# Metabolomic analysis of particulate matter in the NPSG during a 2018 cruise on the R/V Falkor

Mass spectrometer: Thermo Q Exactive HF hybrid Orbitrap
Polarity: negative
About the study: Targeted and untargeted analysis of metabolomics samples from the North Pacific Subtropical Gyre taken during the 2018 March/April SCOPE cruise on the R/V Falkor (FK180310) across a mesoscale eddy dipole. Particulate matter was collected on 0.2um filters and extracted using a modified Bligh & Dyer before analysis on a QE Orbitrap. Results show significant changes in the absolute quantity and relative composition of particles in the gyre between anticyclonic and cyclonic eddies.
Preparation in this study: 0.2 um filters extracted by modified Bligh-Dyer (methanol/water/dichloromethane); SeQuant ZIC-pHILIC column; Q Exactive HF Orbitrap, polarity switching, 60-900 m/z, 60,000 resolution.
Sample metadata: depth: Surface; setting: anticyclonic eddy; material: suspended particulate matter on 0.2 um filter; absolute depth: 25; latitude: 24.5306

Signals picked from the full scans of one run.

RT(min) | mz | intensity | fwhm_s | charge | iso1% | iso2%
2.46 | 331.140 | 9.7e4 | 22 | - | - | -
2.47 | 227.201 | 1.2e5 | 15 | - | - | -
2.49 | 74.024 | 1.5e5 | 9 | - | - | -
2.49 | 245.139 | 1.2e5 | 16 | - | - | -
2.51 | 96.056 | 1.4e5 | 12 | - | - | -
2.51 | 222.915 | 7.8e4 | 11 | - | - | -
2.52 | 84.008 | 1.6e5 | 87 | - | - | -
2.52 | 283.907 | 1.3e5 | 13 | - | - | -
2.52 | 157.015 | 1.0e5 | 8 | - | - | -
2.52 | 548.818 | 7.9e4 | 6 | - | - | -
2.54 | 68.013 | 4.8e5 | 6 | - | - | -
2.54 | 82.040 | 4.6e5 | 7 | - | - | -
2.54 | 65.013 | 4.0e5 | 10 | - | - | -
2.54 | 150.066 | 3.9e5 | 7 | - | - | -
2.54 | 134.035 | 3.7e5 | 8 | - | - | -
2.54 | 123.055 | 3.4e5 | 7 | - | - | -
2.54 | 111.055 | 3.3e5 | 8 | - | - | -
2.54 | 107.043 | 3.3e5 | 14 | - | - | -
2.54 | 81.045 | 3.1e5 | 15 | - | - | -
2.54 | 136.051 | 3.1e5 | 6 | - | - | -
2.54 | 138.066 | 2.7e5 | 9 | - | - | -
2.54 | 66.009 | 2.5e5 | 6 | - | - | -
2.54 | 122.035 | 2.4e5 | 5 | - | - | -
2.54 | 147.066 | 2.0e5 | 18 | - | - | -
2.54 | 124.051 | 1.9e5 | 6 | - | - | -
2.54 | 125.035 | 1.6e5 | 5 | - | - | -
2.54 | 99.019 | 1.5e5 | 8 | - | - | -
2.55 | 82.029 | 4.5e5 | 6 | - | - | -
2.55 | 92.024 | 4.5e5 | 6 | - | - | -
2.55 | 65.997 | 3.7e5 | 10 | - | - | -
2.55 | 61.009 | 2.4e5 | 50 | - | - | -
2.55 | 107.024 | 2.4e5 | 14 | - | - | -
2.55 | 114.019 | 2.4e5 | 7 | - | - | -
2.55 | 95.024 | 1.7e5 | 20 | - | - | -
2.55 | 98.948 | 1.6e5 | 18 | - | - | -
2.55 | 97.040 | 1.6e5 | 6 | - | - | -
2.55 | 315.146 | 1.4e5 | 9 | - | - | -
2.55 | 113.035 | 1.3e5 | 6 | - | - | -
2.55 | 209.045 | 1.3e5 | 19 | - | - | -
2.55 | 305.125 | 1.2e5 | 11 | - | - | -
2.55 | 146.071 | 1.2e5 | 8 | - | - | -
2.55 | 257.140 | 1.1e5 | 18 | - | - | -
2.55 | 278.133 | 9.7e4 | 11 | - | - | -
2.57 | 260.122 | 1.1e5 | 13 | - | - | -
2.57 | 205.159 | 1.0e5 | 14 | - | - | -
2.57 | 409.867 | 1.0e5 | 10 | - | - | -
2.58 | 287.114 | 1.2e5 | 31 | - | - | -
2.58 | 151.039 | 9.7e4 | 7 | - | - | -
2.60 | 60.870 | 6.4e5 | 6 | - | - | -
2.60 | 116.958 | 1.3e5 | 6 | - | - | -
2.60 | 389.871 | 1.3e5 | 12 | - | - | -
2.60 | 310.878 | 1.2e5 | 14 | - | - | -
2.61 | 121.028 | 3.5e5 | 27 | - | - | -
2.61 | 61.036 | 2.5e5 | 76 | - | - | -
2.61 | 391.198 | 2.0e5 | 14 | - | - | -
2.61 | 336.328 | 1.5e5 | 23 | - | - | -
2.61 | 356.885 | 1.5e5 | 20 | - | - | -
2.61 | 157.086 | 1.3e5 | 22 | - | - | -
2.61 | 227.092 | 1.2e5 | 10 | - | - | -
2.61 | 182.931 | 9.0e4 | 8 | - | - | -
2.63 | 303.903 | 1.8e5 | 28 | - | - | -
2.64 | 168.004 | 1.7e5 | 25 | - | - | -
2.66 | 245.139 | 1.1e5 | 7 | - | - | -
2.66 | 285.134 | 1.0e5 | 21 | - | - | -
2.66 | 345.155 | 9.6e4 | 9 | - | - | -
2.66 | 128.034 | 9.3e4 | 16 | - | - | -
2.67 | 612.797 | 1.3e5 | 27 | - | - | -
2.67 | 363.166 | 1.1e5 | 4 | - | - | -
2.69 | 61.027 | 2.7e5 | 30 | - | - | -
2.69 | 103.039 | 1.4e5 | 100 | - | - | -
2.71 | 329.161 | 1.1e5 | 16 | - | - | -
2.72 | 60.957 | 2.7e5 | 24 | - | - | -
2.72 | 199.097 | 1.5e5 | 32 | - | - | -
2.72 | 200.173 | 1.3e5 | 24 | - | - | -
2.72 | 235.082 | 1.0e5 | 6 | - | - | -
2.74 | 243.124 | 4.0e5 | 67 | - | - | -
2.74 | 61.017 | 2.9e5 | 7 | - | - | -
2.74 | 96.959 | 2.4e5 | 11 | - | - | -
2.74 | 127.075 | 1.2e5 | 11 | - | - | -
2.75 | 60.974 | 1.7e5 | 30 | - | - | -
2.75 | 409.867 | 1.4e5 | 14 | - | - | -
2.75 | 77.968 | 8.4e4 | 7 | - | - | -
2.78 | 60.870 | 6.7e5 | 4 | - | - | -
2.78 | 124.990 | 4.2e5 | 14 | - | - | -
2.78 | 136.076 | 2.2e5 | 75 | - | - | -
2.78 | 117.055 | 1.3e5 | 33 | - | - | -
2.78 | 263.114 | 1.3e5 | 16 | - | - | -
2.78 | 154.946 | 9.9e4 | 7 | - | - | -
2.80 | 130.063 | 1.5e5 | 19 | - | - | -
2.80 | 138.940 | 1.1e5 | 13 | - | - | -
2.80 | 389.182 | 9.8e4 | 6 | - | - | -
2.81 | 61.007 | 1.5e5 | 7 | - | - | -
2.83 | 60.977 | 1.4e5 | 9 | - | - | -
2.83 | 125.035 | 1.4e5 | 13 | - | - | -
2.83 | 215.165 | 1.3e5 | 31 | - | - | -
2.83 | 225.113 | 1.2e5 | 9 | - | - | -
2.85 | 227.376 | 1.7e5 | 17 | - | - | -
2.85 | 303.145 | 1.5e5 | 53 | - | - | -
2.85 | 168.004 | 1.3e5 | 10 | - | - | -
2.85 | 100.039 | 1.2e5 | 34 | - | - | -
2.85 | 213.073 | 1.0e5 | 14 | - | - | -
2.86 | 301.166 | 1.2e5 | 18 | - | - | -
2.88 | 114.935 | 5.5e5 | 20 | - | - | -
2.88 | 124.998 | 1.4e5 | 20 | - | - | -
2.89 | 60.869 | 5.9e5 | 7 | - | - | -
2.89 | 331.140 | 1.3e5 | 20 | - | - | -
2.89 | 121.065 | 8.9e4 | 7 | - | - | -
2.91 | 227.092 | 1.4e5 | 25 | - | - | -
2.91 | 227.201 | 1.3e5 | 45 | - | - | -
2.91 | 111.044 | 1.2e5 | 22 | - | - | -
2.91 | 245.140 | 1.2e5 | 21 | - | - | -
2.91 | 166.050 | 1.0e5 | 21 | - | - | -
2.91 | 117.091 | 8.9e4 | 14 | - | - | -
2.92 | 186.113 | 5.7e5 | 40 | - | - | -
2.92 | 61.998 | 1.8e5 | 5 | - | - | -
2.92 | 119.034 | 1.2e5 | 30 | - | - | -
2.92 | 199.134 | 1.1e5 | 42 | - | - | -
2.92 | 189.113 | 8.5e4 | 7 | - | - | -
2.94 | 247.119 | 1.3e5 | 8 | - | - | -
2.94 | 345.156 | 1.2e5 | 8 | - | - | -
2.95 | 123.901 | 1.8e5 | 30 | - | - | -
2.95 | 185.118 | 1.1e5 | 14 | - | - | -
2.95 | 147.066 | 1.0e5 | 6 | - | - | -
2.97 | 127.075 | 9.0e4 | 7 | - | - | -
3.00 | 339.904 | 5.0e5 | 20 | - | - | -
3.00 | 116.933 | 3.5e5 | 26 | - | - | -
3.00 | 560.876 | 1.8e5 | 29 | - | - | -
3.00 | 80.916 | 1.3e5 | 7 | - | - | -
3.00 | 116.958 | 1.2e5 | 9 | - | - | -
3.01 | 235.082 | 1.3e5 | 23 | - | - | -
3.03 | 268.925 | 7.0e5 | 4 | - | - | -
3.03 | 440.861 | 5.6e5 | 4 | - | - | -
3.03 | 506.832 | 3.7e5 | 6 | - | - | -
3.03 | 61.017 | 3.7e5 | 13 | - | - | -
3.03 | 172.957 | 3.2e5 | 6 | - | - | -
3.03 | 206.949 | 2.4e5 | 17 | - | - | -
3.03 | 111.019 | 2.4e5 | 7 | - | - | -
3.03 | 612.797 | 2.0e5 | 20 | - | - | -
3.03 | 96.008 | 1.9e5 | 4 | - | - | -
3.03 | 356.885 | 1.6e5 | 27 | - | - | -
3.03 | 154.946 | 1.6e5 | 7 | - | - | -
3.03 | 84.008 | 1.5e5 | 32 | - | - | -
3.03 | 250.920 | 1.4e5 | 11 | - | - | -
3.03 | 128.034 | 1.1e5 | 10 | - | - | -
3.03 | 389.182 | 1.0e5 | 10 | - | - | -
3.03 | 124.998 | 1.0e5 | 12 | - | - | -
3.03 | 108.019 | 9.2e4 | 8 | - | - | -
3.05 | 124.051 | 1.8e5 | 5 | - | - | -
3.05 | 352.895 | 1.6e5 | 24 | - | - | -
3.05 | 133.051 | 1.6e5 | 17 | - | - | -
3.05 | 336.889 | 1.5e5 | 13 | - | - | -
3.05 | 60.974 | 1.4e5 | 7 | - | - | -
3.05 | 373.187 | 1.3e5 | 32 | - | - | -
3.05 | 125.035 | 1.2e5 | 7 | - | - | -
3.06 | 89.023 | 1.2e5 | 6 | - | - | -
3.06 | 277.166 | 1.0e5 | 22 | - | - | -
3.06 | 301.129 | 9.9e4 | 9 | - | - | -
3.09 | 61.027 | 2.8e5 | 52 | - | - | -
3.11 | 263.114 | 1.3e5 | 5 | - | - | -
3.11 | 206.937 | 9.1e4 | 17 | - | - | -
3.12 | 196.910 | 3.0e5 | 10 | - | - | -
3.12 | 128.034 | 1.4e5 | 8 | - | - | -
3.12 | 117.055 | 1.3e5 | 15 | - | - | -
3.12 | 123.044 | 1.2e5 | 21 | - | - | -
3.12 | 105.935 | 1.0e5 | 10 | - | - | -
3.14 | 198.923 | 2.1e5 | 13 | - | - | -
3.14 | 126.904 | 1.6e5 | 25 | - | - | -
3.14 | 101.034 | 1.5e5 | 86 | - | - | -
3.14 | 299.114 | 9.4e4 | 6 | - | - | -
3.14 | 169.086 | 9.3e4 | 8 | - | - | -
3.15 | 285.135 | 1.3e5 | 10 | - | - | -
3.15 | 405.213 | 1.2e5 | 12 | - | - | -
3.17 | 389.871 | 1.4e5 | 21 | - | - | -
3.17 | 60.016 | 1.1e5 | 10 | - | - | -
3.18 | 243.087 | 1.4e5 | 19 | - | - | -
3.18 | 141.965 | 9.8e4 | 18 | - | - | -
3.20 | 169.069 | 1.7e5 | 11 | - | - | -
3.20 | 142.962 | 1.5e5 | 22 | - | - | -
3.20 | 156.942 | 1.3e5 | 12 | - | - | -
3.20 | 116.959 | 7.9e4 | 10 | - | - | -
3.21 | 286.923 | 1.3e5 | 13 | - | - | -
3.21 | 133.040 | 1.0e5 | 9 | - | - | -
3.23 | 130.040 | 4.5e5 | 11 | - | - | -
3.23 | 162.067 | 2.5e5 | 11 | - | - | -
3.23 | 249.970 | 2.5e5 | 82 | - | - | -
3.23 | 261.097 | 2.0e5 | 27 | - | - | -
3.23 | 363.167 | 9.5e4 | 11 | - | - | -
3.24 | 263.114 | 1.3e5 | 17 | - | - | -
3.26 | 82.040 | 6.0e5 | 4 | - | - | -
3.26 | 120.056 | 5.9e5 | 7 | - | - | -
3.26 | 82.029 | 5.8e5 | 4 | - | - | -
3.26 | 92.024 | 5.6e5 | 11 | - | - | -
3.26 | 136.051 | 5.5e5 | 5 | - | - | -
3.26 | 123.055 | 5.3e5 | 8 | - | - | -
3.26 | 65.997 | 5.2e5 | 6 | - | - | -
3.26 | 134.035 | 4.7e5 | 10 | - | - | -
3.26 | 150.066 | 4.7e5 | 5 | - | - | -
3.26 | 157.051 | 4.2e5 | 14 | - | - | -
3.26 | 118.040 | 4.2e5 | 10 | - | - | -
3.26 | 138.066 | 3.9e5 | 5 | - | - | -
3.26 | 68.013 | 3.7e5 | 9 | - | - | -
3.26 | 111.055 | 3.7e5 | 15 | - | - | -
3.26 | 171.067 | 3.5e5 | 10 | - | - | -
3.26 | 133.051 | 3.4e5 | 9 | - | - | -
3.26 | 175.061 | 3.4e5 | 5 | - | - | -
3.26 | 110.035 | 3.2e5 | 8 | - | - | -
3.26 | 107.024 | 3.1e5 | 5 | - | - | -
3.26 | 186.078 | 2.7e5 | 34 | - | - | -
3.26 | 122.024 | 2.7e5 | 17 | - | - | -
3.26 | 99.019 | 2.5e5 | 16 | - | - | -
3.26 | 185.154 | 2.4e5 | 140 | - | - | -
3.26 | 95.024 | 2.3e5 | 26 | - | - | -
3.26 | 124.051 | 1.9e5 | 16 | - | - | -
3.26 | 93.008 | 1.5e5 | 8 | - | - | -
3.26 | 301.165 | 1.0e5 | 13 | - | - | -
3.27 | 60.870 | 4.9e5 | 9 | - | - | -
3.27 | 229.144 | 1.8e5 | 82 | - | - | -
3.27 | 359.172 | 7.9e4 | 6 | - | - | -
3.29 | 168.004 | 1.7e5 | 34 | - | - | -
3.29 | 378.874 | 1.2e5 | 27 | - | - | -
3.32 | 60.974 | 1.6e5 | 6 | - | - | -
3.32 | 60.958 | 1.3e5 | 6 | - | - | -
3.32 | 61.010 | 1.3e5 | 7 | - | - | -
3.32 | 117.091 | 1.1e5 | 12 | - | - | -
3.33 | 61.998 | 2.1e5 | 10 | - | - | -
3.33 | 311.169 | 1.2e5 | 28 | - | - | -
3.35 | 101.023 | 1.5e5 | 41 | - | - | -
3.37 | 127.075 | 9.1e4 | 7 | - | - | -
3.38 | 100.039 | 1.7e5 | 11 | - | - | -
3.38 | 194.076 | 1.7e5 | 19 | - | - | -
3.38 | 299.150 | 9.6e4 | 7 | - | - | -
3.38 | 166.050 | 9.4e4 | 7 | - | - | -
3.40 | 61.017 | 3.5e5 | 18 | - | - | -
3.41 | 293.176 | 1.5e5 | 59 | - | - | -
3.41 | 405.213 | 1.5e5 | 14 | - | - | -
3.41 | 61.011 | 1.4e5 | 7 | - | - | -
3.41 | 303.145 | 1.2e5 | 8 | - | - | -
3.41 | 158.007 | 9.8e4 | 12 | - | - | -
3.43 | 257.103 | 2.2e5 | 24 | - | - | -
3.43 | 329.161 | 1.2e5 | 12 | - | - | -
3.43 | 215.165 | 1.2e5 | 15 | - | - | -
3.43 | 301.166 | 1.1e5 | 9 | - | - | -
3.43 | 352.895 | 1.1e5 | 7 | - | - | -
3.44 | 60.979 | 1.5e5 | 19 | - | - | -
3.44 | 199.134 | 1.0e5 | 17 | - | - | -
3.46 | 131.035 | 2.8e5 | 6 | - | - | -
3.46 | 227.092 | 1.1e5 | 6 | - | - | -
3.46 | 119.034 | 1.1e5 | 16 | - | - | -
3.47 | 347.886 | 1.2e5 | 17 | - | - | -
3.49 | 285.135 | 9.7e4 | 6 | - | - | -
3.50 | 60.870 | 5.8e5 | 11 | - | - | -
3.50 | 61.009 | 2.3e5 | 12 | - | - | -
3.50 | 227.370 | 2.1e5 | 56 | - | - | -
3.50 | 60.974 | 1.9e5 | 55 | - | - | -
3.50 | 80.916 | 1.5e5 | 13 | - | - | -
3.50 | 194.905 | 1.2e5 | 15 | - | - | -
3.52 | 305.125 | 1.6e5 | 45 | - | - | -
3.52 | 409.867 | 1.2e5 | 9 | - | - | -
3.52 | 217.072 | 1.2e5 | 28 | - | - | -
3.52 | 331.140 | 1.1e5 | 29 | - | - | -
3.52 | 197.082 | 1.1e5 | 8 | - | - | -
3.52 | 60.016 | 9.5e4 | 7 | - | - | -
3.53 | 82.029 | 6.4e5 | 4 | - | - | -
3.53 | 82.040 | 6.4e5 | 4 | - | - | -
3.53 | 92.024 | 4.3e5 | 5 | - | - | -
3.53 | 65.013 | 4.3e5 | 3 | - | - | -
3.53 | 68.013 | 4.1e5 | 5 | - | - | -
3.53 | 81.045 | 3.9e5 | 12 | - | - | -
3.53 | 65.997 | 3.7e5 | 9 | - | - | -
3.53 | 111.055 | 3.0e5 | 4 | - | - | -
3.53 | 124.051 | 2.0e5 | 6 | - | - | -
3.53 | 125.035 | 1.8e5 | 13 | - | - | -
3.53 | 75.008 | 1.6e5 | 52 | - | - | -
3.53 | 111.019 | 1.3e5 | 20 | - | - | -
3.53 | 100.039 | 1.0e5 | 5 | - | - | -
3.55 | 347.172 | 2.1e5 | 56 | - | - | -
3.55 | 336.889 | 1.4e5 | 13 | - | - | -
3.56 | 271.119 | 2.3e5 | 28 | - | - | -
3.56 | 200.173 | 1.1e5 | 37 | - | - | -
3.56 | 373.188 | 1.1e5 | 11 | - | - | -
3.58 | 560.876 | 1.5e5 | 13 | - | - | -
3.58 | 124.998 | 1.4e5 | 17 | - | - | -
3.58 | 83.049 | 1.1e5 | 13 | - | - | -
3.58 | 154.946 | 1.0e5 | 19 | - | - | -
3.58 | 367.882 | 9.6e4 | 8 | - | - | -
3.60 | 134.046 | 2.4e5 | 15 | - | - | -
3.60 | 115.039 | 2.3e5 | 50 | - | - | -
3.60 | 156.942 | 1.7e5 | 17 | - | - | -
3.60 | 181.958 | 1.1e5 | 14 | - | - | -
3.60 | 78.918 | 1.1e5 | 6 | - | - | -
3.61 | 60.974 | 1.7e5 | 27 | - | - | -
3.61 | 89.023 | 9.6e4 | 9 | - | - | -
3.63 | 303.903 | 1.1e5 | 6 | - | - | -
3.64 | 133.051 | 6.3e5 | 6 | - | - | -
3.64 | 159.066 | 6.1e5 | 4 | - | - | -
3.64 | 60.870 | 6.0e5 | 8 | - | - | -
3.64 | 150.066 | 6.0e5 | 5 | - | - | -
3.64 | 186.078 | 5.9e5 | 5 | - | - | -
3.64 | 148.051 | 5.3e5 | 4 | - | - | -
3.64 | 136.051 | 4.8e5 | 6 | - | - | -
3.64 | 147.067 | 4.7e5 | 5 | - | - | -
3.64 | 123.055 | 4.5e5 | 4 | - | - | -
3.64 | 175.061 | 4.1e5 | 6 | - | - | -
3.64 | 163.062 | 3.5e5 | 6 | - | - | -
3.64 | 173.082 | 3.4e5 | 6 | - | - | -
3.64 | 162.067 | 3.0e5 | 5 | - | - | -
3.64 | 187.061 | 2.7e5 | 12 | - | - | -
3.64 | 198.078 | 2.7e5 | 5 | - | - | -
3.64 | 61.010 | 1.7e5 | 9 | - | - | -
3.64 | 217.072 | 8.5e4 | 5 | - | - | -
3.66 | 231.124 | 9.8e4 | 6 | - | - | -
3.67 | 110.975 | 2.3e5 | 14 | - | - | -
3.69 | 375.203 | 2.1e5 | 12 | - | - | -
3.69 | 273.098 | 2.0e5 | 27 | - | - | -
3.69 | 121.028 | 1.7e5 | 28 | - | - | -
3.69 | 138.941 | 1.1e5 | 6 | - | - | -
3.70 | 352.894 | 9.7e4 | 12 | - | - | -
3.70 | 261.098 | 8.7e4 | 10 | - | - | -
3.70 | 113.023 | 8.1e4 | 9 | - | - | -
3.72 | 560.876 | 2.0e5 | 31 | - | - | -
3.73 | 114.935 | 6.2e5 | 31 | - | - | -
3.73 | 61.027 | 3.0e5 | 6 | - | - | -
3.73 | 142.962 | 1.4e5 | 80 | - | - | -
3.73 | 336.328 | 1.4e5 | 65 | - | - | -
3.73 | 243.087 | 1.3e5 | 22 | - | - | -
3.73 | 378.874 | 8.3e4 | 5 | - | - | -
3.75 | 227.129 | 1.8e5 | 52 | - | - | -
3.75 | 347.886 | 1.5e5 | 5 | - | - | -
3.75 | 141.965 | 1.2e5 | 18 | - | - | -
3.75 | 83.049 | 1.2e5 | 8 | - | - | -
3.75 | 182.955 | 1.1e5 | 16 | - | - | -
3.75 | 205.159 | 1.1e5 | 7 | - | - | -
3.76 | 219.124 | 2.0e5 | 91 | - | - | -
3.76 | 285.135 | 1.4e5 | 31 | - | - | -
3.76 | 239.140 | 1.0e5 | 24 | - | - | -
3.76 | 80.916 | 1.0e5 | 9 | - | - | -
3.78 | 60.983 | 6.8e5 | 6 | - | - | -
3.78 | 293.161 | 1.0e5 | 12 | - | - | -
3.79 | 61.002 | 5.5e5 | 7 | - | - | -
3.79 | 131.035 | 3.0e5 | 17 | - | - | -
3.79 | 331.177 | 1.6e5 | 67 | - | - | -
3.79 | 144.056 | 1.3e5 | 15 | - | - | -
3.79 | 345.156 | 1.2e5 | 18 | - | - | -
3.79 | 124.998 | 7.8e4 | 9 | - | - | -
3.81 | 287.114 | 1.4e5 | 67 | - | - | -
3.81 | 119.034 | 1.2e5 | 14 | - | - | -
3.82 | 301.166 | 1.1e5 | 21 | - | - | -
3.82 | 612.797 | 9.8e4 | 9 | - | - | -
3.84 | 134.046 | 3.1e5 | 19 | - | - | -
3.84 | 61.027 | 2.8e5 | 18 | - | - | -
3.84 | 108.056 | 1.6e5 | 13 | - | - | -
3.84 | 60.979 | 1.5e5 | 21 | - | - | -
3.84 | 305.125 | 1.3e5 | 7 | - | - | -
3.85 | 60.870 | 6.0e5 | 11 | - | - | -
3.85 | 303.145 | 1.6e5 | 54 | - | - | -
3.85 | 247.119 | 1.5e5 | 83 | - | - | -
3.87 | 336.889 | 1.9e5 | 8 | - | - | -
3.87 | 82.953 | 1.5e5 | 9 | - | - | -
3.87 | 303.903 | 1.5e5 | 14 | - | - | -
3.87 | 199.134 | 1.3e5 | 22 | - | - | -
3.87 | 189.113 | 1.1e5 | 14 | - | - | -
3.88 | 227.092 | 1.5e5 | 13 | - | - | -
3.88 | 117.055 | 1.3e5 | 16 | - | - | -
3.88 | 373.187 | 1.1e5 | 9 | - | - | -
3.90 | 145.051 | 5.2e5 | 14 | - | - | -
3.90 | 107.024 | 2.6e5 | 14 | - | - | -
3.91 | 237.124 | 3.3e5 | 188 | - | - | -
3.91 | 268.925 | 1.4e5 | 38 | - | - | -
3.91 | 319.140 | 1.3e5 | 26 | - | - | -
3.91 | 217.072 | 1.3e5 | 14 | - | - | -
3.91 | 363.166 | 1.1e5 | 26 | - | - | -
3.91 | 194.905 | 9.0e4 | 12 | - | - | -
3.93 | 82.040 | 5.7e5 | 10 | - | - | -
3.93 | 65.013 | 5.1e5 | 14 | - | - | -
3.93 | 92.024 | 5.0e5 | 8 | - | - | -
3.93 | 148.051 | 4.3e5 | 12 | - | - | -
3.93 | 81.045 | 3.9e5 | 6 | - | - | -
3.93 | 134.035 | 3.7e5 | 7 | - | - | -
3.93 | 111.055 | 3.5e5 | 8 | - | - | -
3.93 | 163.062 | 3.4e5 | 10 | - | - | -
3.93 | 107.043 | 2.9e5 | 6 | - | - | -
3.93 | 122.035 | 2.6e5 | 14 | - | - | -
3.93 | 110.035 | 2.5e5 | 14 | - | - | -
3.93 | 124.051 | 2.4e5 | 16 | - | - | -
3.93 | 133.051 | 2.2e5 | 19 | - | - | -
3.93 | 138.066 | 1.9e5 | 16 | - | - | -
3.93 | 149.046 | 1.6e5 | 7 | - | - | -
3.93 | 263.114 | 1.4e5 | 15 | - | - | -
3.93 | 185.118 | 9.1e4 | 12 | - | - | -
3.95 | 60.870 | 6.0e5 | 8 | - | - | -
3.95 | 136.051 | 3.9e5 | 16 | - | - | -
3.96 | 261.134 | 9.8e4 | 6 | - | - | -
3.96 | 206.937 | 9.2e4 | 16 | - | - | -
3.96 | 127.075 | 8.1e4 | 13 | - | - | -
3.98 | 120.056 | 4.8e5 | 15 | - | - | -
3.98 | 105.045 | 4.5e5 | 15 | - | - | -
3.98 | 121.051 | 4.1e5 | 7 | - | - | -
3.98 | 118.040 | 3.6e5 | 5 | - | - | -
3.98 | 171.067 | 3.3e5 | 10 | - | - | -
3.98 | 150.066 | 3.1e5 | 16 | - | - | -
